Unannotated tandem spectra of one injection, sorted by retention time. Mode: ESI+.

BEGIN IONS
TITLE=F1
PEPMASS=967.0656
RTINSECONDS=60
922.0042 999
923.0009 140
246.9256 115
484.7466 106
227.9397 82
470.9680 77
491.9754 77
229.9215 75
292.9375 75
433.9308 73
END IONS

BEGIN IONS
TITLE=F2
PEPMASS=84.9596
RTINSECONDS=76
84.9600 999
75.0093 141
END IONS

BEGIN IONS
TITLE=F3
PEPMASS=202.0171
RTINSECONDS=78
159.9693 999
141.9566 947
113.9665 733
118.9445 619
136.9550 387
97.9673 277
116.9770 266
143.0019 256
160.9719 176
169.0814 166
END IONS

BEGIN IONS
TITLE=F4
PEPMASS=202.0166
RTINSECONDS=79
84.9582 999
159.9713 969
136.9535 748
97.9692 570
116.9697 302
86.0966 276
141.9572 264
166.0485 259
147.9668 234
113.9638 200
END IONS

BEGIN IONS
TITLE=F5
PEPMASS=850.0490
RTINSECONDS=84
807.9995 999
809.0056 242
675.9726 195
245.9392 125
246.9242 88
563.9744 79
175.9898 67
543.9570 60
566.5193 59
359.9547 44
END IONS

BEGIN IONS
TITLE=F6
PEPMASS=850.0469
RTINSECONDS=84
808.0034 999
809.0005 193
248.9107 78
245.9374 49
216.9530 45
695.9964 41
227.9287 40
246.9212 39
807.8925 38
243.9443 38
END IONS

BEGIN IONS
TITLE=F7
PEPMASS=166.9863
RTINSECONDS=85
84.9597 999
102.9701 241
149.0072 133
103.0558 112
139.0353 110
130.9636 103
165.0376 101
108.9823 98
128.0206 98
98.9739 84
END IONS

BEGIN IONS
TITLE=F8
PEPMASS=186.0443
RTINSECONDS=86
84.9593 999
165.0094 261
145.0195 220
111.9661 200
142.1635 182
146.9925 135
117.9747 120
157.9732 115
163.0294 115
162.0075 112
END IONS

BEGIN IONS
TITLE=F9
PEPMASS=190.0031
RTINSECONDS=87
84.9586 999
143.9989 289
144.9589 248
125.9860 151
129.0527 142
118.9444 132
176.0735 106
119.0420 100
146.9841 98
113.9398 94
END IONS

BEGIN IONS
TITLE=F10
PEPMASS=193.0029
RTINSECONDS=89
193.0036 999
84.9600 505
174.9922 392
183.0184 378
165.0107 309
147.0000 199
174.9566 155
135.0446 146
134.1053 137
148.9850 134
END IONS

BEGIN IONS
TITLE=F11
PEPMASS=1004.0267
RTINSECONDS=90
943.9860 999
84.9590 173
922.0099 168
944.9965 146
210.9232 144
401.7445 120
86.0966 107
522.8730 99
209.9505 96
285.8331 91
END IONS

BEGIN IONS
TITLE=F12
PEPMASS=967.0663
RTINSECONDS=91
922.0109 999
923.0198 370
789.9866 169
258.9591 108
746.7528 106
245.9375 103
654.6193 94
185.9495 91
247.9339 89
249.9239 87
END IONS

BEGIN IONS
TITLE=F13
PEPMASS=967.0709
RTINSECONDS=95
922.0048 999
923.0238 200
247.9338 139
819.5706 98
444.9165 96
468.8951 96
298.9198 94
857.7191 86
183.0969 82
236.9612 80
END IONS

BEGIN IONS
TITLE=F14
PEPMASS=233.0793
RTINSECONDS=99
233.0822 999
84.9594 217
125.9851 169
145.0179 95
113.9627 86
162.9682 82
193.0056 63
208.9687 58
131.9778 55
174.9966 52
END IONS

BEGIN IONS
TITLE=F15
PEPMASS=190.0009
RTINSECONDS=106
84.9596 999
125.9875 608
100.9677 211
181.0406 133
163.0274 127
152.0377 118
170.9105 118
172.0893 112
141.9529 105
161.0280 105
END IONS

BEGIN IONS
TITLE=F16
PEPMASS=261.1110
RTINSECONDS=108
261.1121 999
159.9689 274
84.9604 216
242.1731 171
181.0602 148
193.0411 145
209.0759 145
240.7407 132
128.0693 129
205.0187 122
END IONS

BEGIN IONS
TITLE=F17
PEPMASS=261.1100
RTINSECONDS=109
261.1111 999
141.9605 258
169.0973 193
229.9137 164
160.0390 135
178.9206 135
243.1590 135
211.9107 129
176.9753 126
235.0822 126
END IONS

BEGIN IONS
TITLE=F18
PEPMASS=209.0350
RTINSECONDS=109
149.0615 999
105.0335 905
84.9586 370
135.0809 106
153.0246 92
181.0367 82
131.0142 75
99.0059 73
121.0609 73
190.9653 73
END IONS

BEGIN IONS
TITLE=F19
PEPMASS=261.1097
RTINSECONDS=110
261.1120 999
222.0318 123
166.9995 114
177.9927 95
198.9156 89
219.0193 87
165.0919 85
133.0090 83
149.0161 83
185.9723 83
END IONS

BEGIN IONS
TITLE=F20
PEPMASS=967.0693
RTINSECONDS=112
922.0089 999
923.0192 382
229.9188 187
321.9261 181
354.2199 152
921.9308 146
319.9376 144
250.9108 141
339.9358 129
883.6286 129
END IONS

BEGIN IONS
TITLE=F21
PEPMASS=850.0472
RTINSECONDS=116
808.0065 999
809.0109 194
675.9763 180
850.0468 103
227.9248 71
655.9638 56
266.9277 51
807.8992 51
245.9416 48
460.9693 47
END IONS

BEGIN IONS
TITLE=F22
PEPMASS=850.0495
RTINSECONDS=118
807.9987 999
245.9397 125
808.9950 109
563.9677 85
693.9893 76
807.8735 64
247.9369 61
359.0050 59
248.9175 53
227.9256 52
END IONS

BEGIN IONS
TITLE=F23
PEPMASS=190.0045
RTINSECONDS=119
84.9592 999
143.9966 331
162.9678 276
145.0194 207
155.1088 185
161.0210 145
144.9602 126
152.9494 116
130.9649 114
100.9687 99
END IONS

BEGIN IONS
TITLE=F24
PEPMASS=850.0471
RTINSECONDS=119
808.0005 999
227.9254 229
809.0139 140
299.9261 124
810.0150 94
675.9840 64
243.9435 63
248.9230 59
232.9202 53
198.9750 52
END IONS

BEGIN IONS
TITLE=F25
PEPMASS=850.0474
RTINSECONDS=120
808.0007 999
809.0115 252
850.0474 139
225.9298 72
810.0084 68
675.9760 67
212.9196 64
236.9622 61
228.9115 59
655.9766 55
END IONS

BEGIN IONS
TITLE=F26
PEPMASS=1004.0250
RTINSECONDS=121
943.9938 999
944.9908 367
85.0465 189
377.4254 182
371.9003 142
247.9348 136
433.9457 132
250.9097 126
808.8743 126
328.8513 116
END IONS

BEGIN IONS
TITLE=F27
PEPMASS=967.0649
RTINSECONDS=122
922.0143 999
923.0116 193
339.9400 136
687.8551 110
227.9324 100
232.9210 90
656.0300 83
567.0079 81
320.9173 79
443.1199 77
END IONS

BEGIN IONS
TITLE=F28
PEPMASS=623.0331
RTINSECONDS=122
245.9373 999
623.0375 999
540.0030 822
267.9433 596
247.9340 567
185.9472 497
244.9272 497
289.9476 497
246.9215 481
393.9735 460
END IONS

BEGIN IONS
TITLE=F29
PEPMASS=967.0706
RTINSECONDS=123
922.0139 999
923.0302 145
229.9233 104
678.9821 104
789.9911 102
335.0868 100
631.5543 87
685.2042 85
680.8314 81
626.8613 75
END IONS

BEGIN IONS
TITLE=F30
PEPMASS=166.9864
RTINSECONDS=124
84.9599 999
130.9722 177
125.9881 112
124.0787 107
142.0052 107
120.0784 102
135.0702 94
79.0520 86
141.0554 86
83.0394 83
END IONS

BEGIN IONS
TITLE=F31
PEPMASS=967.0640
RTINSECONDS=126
922.0015 999
923.0021 232
677.9705 186
250.9159 153
410.4345 128
402.8266 126
136.0377 115
792.8319 115
792.4178 104
228.9096 101
END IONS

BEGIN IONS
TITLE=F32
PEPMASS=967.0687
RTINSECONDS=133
922.0023 999
321.9291 140
790.0061 136
677.9589 123
229.9147 112
923.0148 112
305.9104 103
697.3295 97
196.9496 95
803.7144 90
END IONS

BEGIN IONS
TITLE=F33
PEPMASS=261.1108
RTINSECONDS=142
261.1089 999
109.0658 163
116.9117 155
174.9715 148
199.8575 148
120.9978 144
218.9968 130
122.9084 126
149.0108 126
167.1414 126
END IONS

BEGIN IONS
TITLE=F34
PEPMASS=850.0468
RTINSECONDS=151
808.0029 999
675.9807 226
808.9901 157
655.9742 137
250.9127 88
185.9478 84
320.9134 83
471.9616 80
563.9578 80
368.9878 73
END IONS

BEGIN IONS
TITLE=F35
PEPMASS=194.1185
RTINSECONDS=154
194.1196 999
135.0465 474
98.0693 290
136.0524 244
169.9769 221
154.8643 203
129.0888 184
130.9978 175
113.0470 166
89.0617 157
END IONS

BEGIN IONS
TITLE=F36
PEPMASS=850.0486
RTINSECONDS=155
808.0027 999
809.0228 130
543.9814 82
299.9292 79
247.9270 76
319.9358 74
225.9302 73
289.9380 72
675.9774 71
236.9576 68
END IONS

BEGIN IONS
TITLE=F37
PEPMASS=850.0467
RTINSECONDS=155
808.0010 999
809.0069 219
850.0434 158
675.9880 85
246.9214 62
266.9332 58
236.9598 58
232.9232 51
336.9770 51
127.0421 49
END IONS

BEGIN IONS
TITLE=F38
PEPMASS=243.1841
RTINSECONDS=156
243.1864 999
102.0912 745
141.9550 430
123.1189 370
193.1386 283
103.0927 215
210.9590 137
221.0149 134
207.1618 128
209.1160 128
END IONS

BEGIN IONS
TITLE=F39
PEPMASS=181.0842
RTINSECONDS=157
181.0864 999
141.9609 474
97.9697 449
123.0429 368
159.9693 254
113.9624 154
152.0806 151
159.0469 126
105.0477 119
112.9531 113
END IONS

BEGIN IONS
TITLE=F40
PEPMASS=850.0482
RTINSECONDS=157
808.0001 999
245.9363 155
808.9901 139
227.9297 103
675.9828 99
693.9800 96
228.9154 88
299.9251 85
850.0563 65
246.9388 59
END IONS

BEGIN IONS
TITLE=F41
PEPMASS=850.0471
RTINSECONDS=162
807.9950 999
675.9901 349
245.9375 235
228.9116 211
175.9880 190
809.0016 176
359.9516 145
212.9181 108
243.9397 96
431.9525 92
END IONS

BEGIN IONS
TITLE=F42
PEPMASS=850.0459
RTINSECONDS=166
808.0013 999
675.9846 199
850.0441 124
563.9635 111
246.9241 108
655.9745 107
809.0050 103
695.9930 96
340.9242 88
543.9667 80
END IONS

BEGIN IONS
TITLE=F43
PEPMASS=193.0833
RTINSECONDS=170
135.0440 999
193.0871 948
150.0920 459
105.0696 350
107.9501 321
149.0960 277
135.0886 241
134.0580 233
98.8710 226
107.0645 204
END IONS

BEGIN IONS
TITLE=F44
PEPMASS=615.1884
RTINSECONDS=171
337.1061 999
338.1102 154
301.0709 109
613.3412 57
317.0382 31
END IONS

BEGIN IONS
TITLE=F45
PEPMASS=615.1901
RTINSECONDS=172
337.1049 999
338.1068 338
613.3368 141
301.0697 122
197.0241 66
295.3599 64
208.0094 58
456.0550 54
305.0043 52
330.9036 52
END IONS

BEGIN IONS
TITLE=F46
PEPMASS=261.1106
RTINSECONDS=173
261.1115 999
207.1372 174
90.0564 105
126.0245 100
140.0070 98
197.0031 95
148.9347 93
156.9350 91
193.0216 88
223.9604 88
END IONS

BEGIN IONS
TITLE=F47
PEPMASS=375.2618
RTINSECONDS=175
83.0491 999
149.0612 370
135.0051 149
137.0967 137
116.1062 125
166.9784 122
368.1339 122
209.1102 117
319.1884 108
160.9911 105
END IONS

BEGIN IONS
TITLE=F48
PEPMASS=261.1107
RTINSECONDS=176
261.1111 999
179.0056 170
196.0056 147
109.1042 144
113.0601 141
97.1012 131
90.0541 122
209.1613 118
105.0342 115
255.0424 115
END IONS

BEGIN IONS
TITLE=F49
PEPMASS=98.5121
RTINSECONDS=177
87.0036 999
96.0076 593
85.0227 171
85.0024 161
94.0290 146
95.0102 121
77.9974 115
96.0994 43
END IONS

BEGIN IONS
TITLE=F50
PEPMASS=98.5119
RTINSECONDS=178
87.0042 999
96.0090 430
77.9970 115
80.0605 110
76.0175 107
82.9969 99
90.9474 76
END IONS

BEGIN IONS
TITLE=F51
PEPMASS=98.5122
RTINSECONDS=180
96.0095 999
87.0041 435
97.0090 144
78.0010 113
89.0306 91
89.9378 91
82.0630 81
85.0224 47
END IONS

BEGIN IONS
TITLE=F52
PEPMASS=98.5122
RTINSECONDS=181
96.0093 999
87.0048 265
80.9899 235
77.9963 180
86.0062 96
88.0203 72
END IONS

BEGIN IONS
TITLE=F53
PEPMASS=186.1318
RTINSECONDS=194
163.1159 999
145.1044 553
127.0927 486
181.1245 486
84.9603 344
83.0889 230
111.0800 230
128.9527 191
181.9495 184
122.0120 181
END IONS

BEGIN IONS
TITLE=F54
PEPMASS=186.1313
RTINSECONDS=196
163.1192 999
181.1298 228
145.1046 198
145.0467 186
170.1076 156
84.9577 153
116.9712 150
144.0025 141
164.0584 141
121.0657 135
END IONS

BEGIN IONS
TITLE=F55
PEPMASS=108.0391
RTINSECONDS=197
87.0040 999
96.0103 495
93.0208 422
95.0118 416
86.0070 372
105.0154 290
105.0376 246
98.0146 233
84.0124 142
99.0139 132
END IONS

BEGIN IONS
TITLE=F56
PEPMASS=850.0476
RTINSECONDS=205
808.0016 999
809.0090 334
675.9821 139
850.0482 117
167.9411 115
451.9469 111
563.9763 108
245.9350 98
543.9446 82
212.9166 79
END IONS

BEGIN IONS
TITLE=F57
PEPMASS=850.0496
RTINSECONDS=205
808.0002 999
850.0544 180
809.0140 175
563.9602 149
675.9855 130
131.0877 113
123.0835 96
247.9281 91
245.9393 89
164.9614 81
END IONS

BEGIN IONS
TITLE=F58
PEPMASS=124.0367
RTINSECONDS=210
124.0402 999
79.0531 424
119.0204 162
120.9798 133
98.0585 111
84.9609 85
116.9743 66
END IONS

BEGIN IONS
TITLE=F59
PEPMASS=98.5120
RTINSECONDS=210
96.0105 999
87.0019 277
85.0224 176
88.0048 143
77.9996 69
95.0101 67
92.9947 52
79.0173 40
END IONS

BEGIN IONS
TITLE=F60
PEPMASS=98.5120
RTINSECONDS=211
87.0030 999
96.0098 674
94.0280 385
88.0050 269
77.9993 241
95.0146 209
87.8801 197
85.0219 144
80.9726 92
END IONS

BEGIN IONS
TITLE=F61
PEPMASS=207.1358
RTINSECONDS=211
207.1354 999
184.9931 114
202.9970 105
105.0320 100
179.0179 97
178.1365 90
131.0036 88
155.0166 88
90.9080 86
131.0887 86
END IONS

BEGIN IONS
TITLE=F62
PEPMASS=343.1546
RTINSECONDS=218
163.0760 999
105.0341 623
123.0448 193
215.0225 146
86.0961 123
170.0425 109
169.9250 102
113.0005 98
303.0334 98
298.8004 93
END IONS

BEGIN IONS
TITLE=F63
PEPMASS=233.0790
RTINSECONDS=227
233.0818 999
215.0220 107
120.9430 68
99.9865 54
144.9625 54
110.9725 53
137.1307 48
175.0162 45
84.9591 41
177.0096 41
END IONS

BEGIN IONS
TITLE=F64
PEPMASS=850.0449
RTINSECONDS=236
808.0019 999
245.9378 407
675.9922 329
809.0010 296
175.9891 174
809.9955 159
247.9217 150
236.9665 144
272.9064 141
596.3510 138
END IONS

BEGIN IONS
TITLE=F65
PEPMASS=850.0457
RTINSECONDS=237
808.0035 999
808.9986 201
132.9947 174
675.9684 174
583.9808 110
129.1069 106
315.1270 97
245.9408 95
529.0073 95
312.9853 91
END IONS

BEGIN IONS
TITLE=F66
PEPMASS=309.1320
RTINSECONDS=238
309.1342 999
245.0967 143
236.0376 134
262.1025 127
239.0467 124
138.0255 121
222.9858 121
111.0754 118
173.0085 115
81.0717 108
END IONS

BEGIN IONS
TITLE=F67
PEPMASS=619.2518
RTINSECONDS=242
409.1650 999
410.1653 201
246.9240 63
477.9940 48
248.9236 48
183.9528 39
351.9734 37
558.0090 34
135.9449 33
227.9297 31
END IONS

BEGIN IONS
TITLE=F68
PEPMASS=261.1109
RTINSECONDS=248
261.1134 999
216.0984 110
99.0813 100
105.0346 100
197.0414 100
151.0732 96
208.0315 94
131.0060 91
192.9795 91
129.0227 84
END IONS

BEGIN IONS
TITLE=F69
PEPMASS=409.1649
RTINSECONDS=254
409.1655 999
236.0032 216
299.1291 208
109.1037 204
212.9156 192
179.0006 188
227.9188 179
221.0384 163
278.9598 159
97.0658 151
END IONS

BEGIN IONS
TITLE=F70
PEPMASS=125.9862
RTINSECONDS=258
84.9587 999
88.0233 198
96.0345 112
113.0263 107
81.0703 96
79.0658 91
125.9845 89
107.0848 85
123.0359 80
120.9825 71
END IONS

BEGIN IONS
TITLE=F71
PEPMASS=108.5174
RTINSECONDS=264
96.0098 999
87.0049 464
78.0006 209
95.0120 140
90.9028 106
89.9375 72
77.0009 34
END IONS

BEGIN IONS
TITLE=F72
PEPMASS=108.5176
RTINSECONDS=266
87.0045 999
96.0089 589
77.9973 169
82.9972 140
105.0093 110
86.0056 109
94.0273 74
99.0317 59
88.0244 36
89.9045 34
END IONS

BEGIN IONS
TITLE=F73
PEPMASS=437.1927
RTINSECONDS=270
437.1966 999
282.1556 181
235.0986 144
200.0570 131
321.9736 125
113.0049 122
119.0970 122
311.1025 122
346.7458 122
407.0605 119
END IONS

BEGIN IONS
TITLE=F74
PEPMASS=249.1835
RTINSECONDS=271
249.1821 999
80.9463 182
178.0046 135
203.0022 135
84.8679 132
117.0647 108
231.1122 108
118.0857 100
161.9639 100
193.0058 88
END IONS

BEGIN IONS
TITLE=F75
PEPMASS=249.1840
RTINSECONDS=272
249.1819 999
200.9502 164
120.0553 137
186.9987 104
155.0425 101
203.0267 101
205.0395 101
158.9967 95
175.9971 92
173.9566 89
END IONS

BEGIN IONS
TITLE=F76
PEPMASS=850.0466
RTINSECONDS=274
808.0011 999
245.9384 203
809.0075 186
675.9962 115
246.9236 107
664.7173 86
563.9664 80
655.9775 75
212.9241 71
194.0043 64
END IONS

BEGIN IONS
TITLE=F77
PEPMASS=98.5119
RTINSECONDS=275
87.0037 999
96.0099 640
88.0220 328
95.0093 256
97.0084 241
79.9951 230
82.9977 195
87.0667 195
90.9482 195
81.9873 128
END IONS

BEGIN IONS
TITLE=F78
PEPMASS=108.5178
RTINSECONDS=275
87.0033 999
96.0089 675
95.0117 214
99.9464 197
77.9987 133
105.0306 122
90.9055 113
97.0002 107
105.0160 96
94.0277 90
END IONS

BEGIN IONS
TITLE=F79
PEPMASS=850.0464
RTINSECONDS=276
808.0048 999
808.9882 158
427.4996 147
167.9374 142
229.9257 125
248.9167 118
247.9380 114
216.9545 110
539.7122 105
179.0387 99
END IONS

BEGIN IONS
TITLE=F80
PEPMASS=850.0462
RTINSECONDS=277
807.9969 999
675.9764 395
850.0570 153
227.9220 118
809.0278 115
807.9265 94
808.9846 88
131.0026 81
168.8821 81
248.9189 81
END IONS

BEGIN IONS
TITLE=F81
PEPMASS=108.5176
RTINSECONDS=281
96.0088 999
87.0028 784
77.9980 123
97.0078 107
88.0239 102
86.0053 96
97.0304 96
87.0736 94
106.0129 80
95.0106 64
END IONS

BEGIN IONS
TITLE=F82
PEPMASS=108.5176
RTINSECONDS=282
96.0101 999
87.0045 807
105.0156 437
97.0106 377
86.9570 208
77.9996 142
90.9027 119
105.0370 109
105.0002 99
78.9977 86
END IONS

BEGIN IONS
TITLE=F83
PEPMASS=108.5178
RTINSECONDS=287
87.0037 999
96.0091 579
95.0120 454
97.0112 169
77.9958 141
77.0000 135
95.0325 123
94.0284 116
106.0149 116
88.0210 110
END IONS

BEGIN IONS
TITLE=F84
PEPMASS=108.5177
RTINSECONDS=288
87.0046 999
96.0080 841
105.0078 144
94.9456 129
90.8953 123
98.0139 123
94.0264 115
76.0175 100
92.9471 63
100.0332 57
END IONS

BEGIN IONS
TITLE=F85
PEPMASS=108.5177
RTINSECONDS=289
96.0099 999
87.0041 532
105.0167 230
85.0228 193
106.0144 181
95.0335 169
90.9031 165
94.0266 149
89.9063 133
104.0377 109
END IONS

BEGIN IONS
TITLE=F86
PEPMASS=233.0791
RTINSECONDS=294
199.0268 999
84.9583 930
187.1001 906
154.9840 860
206.9963 837
217.1590 790
94.0658 744
195.0185 651
170.9451 581
214.0816 581
END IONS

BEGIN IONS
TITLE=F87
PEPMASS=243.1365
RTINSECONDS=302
243.1383 999
113.9642 127
141.9592 98
179.0800 93
221.0506 91
131.9712 83
160.9934 77
105.0340 75
96.9090 73
123.0842 73
END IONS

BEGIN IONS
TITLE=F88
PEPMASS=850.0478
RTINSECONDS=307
807.9992 999
850.0472 194
245.9358 155
809.0186 135
238.9559 105
563.9666 105
225.9223 101
765.4467 99
165.9477 87
386.9477 85
END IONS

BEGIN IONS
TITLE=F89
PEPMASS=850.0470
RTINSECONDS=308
807.9949 999
809.0164 211
149.9474 113
212.9170 113
563.9607 103
245.9374 92
850.0511 85
246.9182 82
244.9221 74
199.9691 69
END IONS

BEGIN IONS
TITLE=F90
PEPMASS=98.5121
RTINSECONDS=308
96.0093 999
87.0034 748
77.9954 204
76.0168 182
88.0254 169
97.0039 153
85.9931 106
85.0209 100
86.0073 97
END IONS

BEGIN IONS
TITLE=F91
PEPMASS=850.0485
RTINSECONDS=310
807.9979 999
808.9858 168
319.9312 140
563.9518 137
227.9278 125
225.9250 96
228.9111 86
431.9477 86
543.9570 85
164.9656 83
END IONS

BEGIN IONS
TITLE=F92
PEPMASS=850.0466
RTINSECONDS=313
807.9956 999
227.9279 184
808.9964 131
675.9772 115
390.9568 102
245.9351 98
451.9673 97
228.9108 90
850.0586 90
407.8030 89
END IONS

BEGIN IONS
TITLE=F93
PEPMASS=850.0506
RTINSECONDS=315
807.9987 999
809.0002 153
675.9868 122
208.9608 98
228.9138 94
543.9548 88
245.9374 84
663.5865 81
334.8860 75
154.9935 69
END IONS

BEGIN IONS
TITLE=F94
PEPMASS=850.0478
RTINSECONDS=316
807.9992 999
850.0490 235
809.0060 231
675.9752 168
563.9752 159
523.9583 141
245.9431 133
246.9201 126
248.9203 113
228.9084 107
END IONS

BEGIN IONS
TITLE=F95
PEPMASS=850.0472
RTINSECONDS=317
808.0071 999
808.9918 175
675.9702 172
847.0698 109
850.0455 109
339.9403 101
248.9125 80
319.9311 80
431.9562 70
318.9429 66
END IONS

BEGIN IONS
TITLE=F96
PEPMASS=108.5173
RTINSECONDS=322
96.0100 999
87.0038 993
97.0073 299
77.9995 236
86.0069 216
79.0162 130
107.0165 124
88.0043 95
96.0676 35
END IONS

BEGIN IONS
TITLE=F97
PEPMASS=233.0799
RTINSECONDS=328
233.0824 999
209.0686 192
105.0455 157
208.9524 137
102.9717 133
118.9623 127
160.9758 127
191.1239 120
119.0858 116
197.0090 113
END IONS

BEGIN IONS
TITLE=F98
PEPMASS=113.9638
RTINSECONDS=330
113.9636 999
90.0011 450
90.9484 310
100.0033 252
106.0184 211
99.0059 203
109.0126 166
92.9429 158
96.0421 149
108.0123 144
END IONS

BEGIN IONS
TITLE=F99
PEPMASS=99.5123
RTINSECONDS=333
97.0110 999
87.0035 919
96.0093 748
76.0171 596
88.0009 490
94.0255 291
98.0059 251
76.9324 199
88.0227 179
END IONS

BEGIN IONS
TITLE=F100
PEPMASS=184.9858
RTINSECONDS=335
117.9797 999
161.9722 533
84.9606 426
179.9814 399
114.9576 340
127.9755 318
162.9699 269
132.9681 264
122.9119 233
143.9592 233
END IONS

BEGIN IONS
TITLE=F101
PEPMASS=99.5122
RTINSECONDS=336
97.0104 999
87.0030 559
96.0062 362
88.0035 229
89.0065 163
85.0242 149
79.0180 123
98.0062 101
97.0354 88
94.0248 40
END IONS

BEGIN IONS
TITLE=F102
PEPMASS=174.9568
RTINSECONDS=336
133.9301 999
151.9497 336
76.9276 239
153.9372 200
110.9099 180
100.9951 175
152.0218 141
167.0268 132
169.9492 73
105.0667 54
END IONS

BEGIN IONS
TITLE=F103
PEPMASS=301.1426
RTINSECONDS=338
301.1454 999
157.0102 134
241.0246 134
299.1771 134
121.1050 129
267.1071 114
211.1138 109
264.1805 102
199.0712 99
167.9725 94
END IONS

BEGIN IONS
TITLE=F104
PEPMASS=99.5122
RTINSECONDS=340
97.0092 999
88.0053 620
96.0093 511
87.0032 228
94.0292 183
97.9997 178
85.0243 154
97.0281 130
79.0172 122
76.9329 117
END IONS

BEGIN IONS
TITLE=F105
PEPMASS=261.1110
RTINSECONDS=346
261.1118 999
237.9879 271
184.9494 192
217.1958 192
215.0287 187
215.1302 187
219.0131 182
190.9948 177
193.9330 172
194.9864 172
END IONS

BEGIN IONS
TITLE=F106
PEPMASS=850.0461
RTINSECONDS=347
808.0035 999
808.9987 418
850.0529 170
813.1130 123
675.9788 113
212.9175 111
807.9251 96
341.1191 82
225.9342 78
299.9274 76
END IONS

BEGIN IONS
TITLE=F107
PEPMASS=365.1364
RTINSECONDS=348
365.1399 999
258.0928 101
363.2507 98
181.0836 86
321.1718 78
219.1420 73
347.0178 71
121.0209 66
86.9743 63
139.9882 63
END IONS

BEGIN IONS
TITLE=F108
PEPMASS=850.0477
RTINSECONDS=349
807.9998 999
809.0025 232
245.9376 135
676.0041 120
319.9315 85
584.9619 79
619.9782 78
227.9284 74
508.0402 68
198.0938 64
END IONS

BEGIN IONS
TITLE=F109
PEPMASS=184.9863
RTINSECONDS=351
117.9803 999
84.9613 995
161.9700 995
143.9613 749
114.9586 740
132.9659 599
118.9675 336
140.0003 322
153.9619 300
155.9972 227
END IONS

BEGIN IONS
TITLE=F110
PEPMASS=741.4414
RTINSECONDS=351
741.4368 999
738.4969 204
737.4960 148
690.1448 65
293.9231 64
316.0347 61
345.0639 61
383.0543 55
288.1512 52
492.2606 52
END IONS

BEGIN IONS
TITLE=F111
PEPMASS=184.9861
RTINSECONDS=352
84.9594 999
127.9748 619
132.9656 548
143.9600 460
179.9826 385
99.9690 326
161.9695 313
115.9667 293
141.9599 276
116.9716 259
END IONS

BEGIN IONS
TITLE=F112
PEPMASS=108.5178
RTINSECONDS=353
87.0046 999
106.0139 497
96.0091 466
105.0164 389
98.0096 353
95.0106 194
88.0041 181
105.0316 167
END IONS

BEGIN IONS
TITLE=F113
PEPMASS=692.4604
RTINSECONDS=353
692.4620 999
89.0590 158
121.0646 125
304.9061 122
321.2432 112
165.0897 104
87.0427 103
83.0492 101
277.2184 101
178.0082 85
END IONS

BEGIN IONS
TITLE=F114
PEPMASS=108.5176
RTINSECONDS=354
87.0043 999
96.0090 631
90.9016 462
79.0039 195
97.0092 170
89.0091 155
98.0129 137
94.0188 130
105.0117 130
95.0115 126
END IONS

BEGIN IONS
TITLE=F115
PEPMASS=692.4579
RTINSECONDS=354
692.4604 999
249.1405 322
121.0639 313
177.1268 284
647.4389 275
332.2221 245
351.9789 245
648.4391 233
191.0708 224
205.1106 216
END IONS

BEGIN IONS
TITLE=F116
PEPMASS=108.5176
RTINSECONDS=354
87.0044 999
88.0221 139
96.0788 111
77.9975 108
96.0131 108
101.1047 108
87.0576 85
78.9991 80
96.0285 70
80.9630 44
END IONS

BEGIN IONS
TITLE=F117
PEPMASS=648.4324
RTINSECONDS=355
648.4348 999
89.0623 384
337.0988 304
321.2383 215
607.3794 199
277.2194 165
230.2190 149
491.2730 149
519.2724 146
358.2305 142
END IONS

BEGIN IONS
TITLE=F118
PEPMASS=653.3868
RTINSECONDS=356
653.3916 999
337.1055 380
650.4528 139
651.4390 66
584.0107 62
205.0824 55
487.8860 53
185.0450 51
391.9664 51
607.3827 51
END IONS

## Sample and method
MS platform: maXis
Run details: run type: blank
Title: CMI - UVA Fecal Metabolomics 10.11.2018
MassIVE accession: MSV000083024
